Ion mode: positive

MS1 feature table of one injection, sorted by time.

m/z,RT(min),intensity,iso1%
509.487,15.81,1.3e1,-
539.550,15.82,2.1e1,-
561.533,15.82,1.8e1,-
100.961,15.82,1.4e1,-
713.653,15.82,8.1e0,-
806.737,15.82,4.1e0,-
562.551,15.83,3.4e1,-
586.541,15.83,2.7e1,-
603.572,15.83,2.6e1,-
678.691,15.83,2.4e1,-
609.607,15.83,2.2e1,-
588.565,15.83,2.2e1,-
182.198,15.83,1.7e1,-
523.513,15.83,1.3e1,-
543.578,15.83,9.1e0,-
582.600,15.84,3.7e1,-
540.556,15.84,3.3e1,-
138.977,15.84,1.8e1,-
643.598,15.84,1.7e1,-
109.524,15.84,8.0e0,-
223.997,15.85,3.2e1,-
574.549,15.85,2.4e1,-
102.127,15.85,2.0e1,-
518.482,15.85,1.4e1,-
507.467,15.85,1.3e1,-
110.020,15.85,1.0e1,-
246.889,15.85,8.1e0,-
141.960,15.86,2.6e1,-
577.559,15.86,2.5e1,-
520.491,15.86,2.1e1,-
572.527,15.86,1.4e1,-
646.635,15.87,3.1e1,-
510.511,15.87,2.3e1,-
628.597,15.87,1.7e1,-
142.996,15.87,1.7e1,-
712.683,15.87,9.3e0,-
229.153,15.87,7.1e0,-
223.992,15.88,3.7e1,-
588.554,15.89,3.0e1,-
631.598,15.89,2.2e1,-
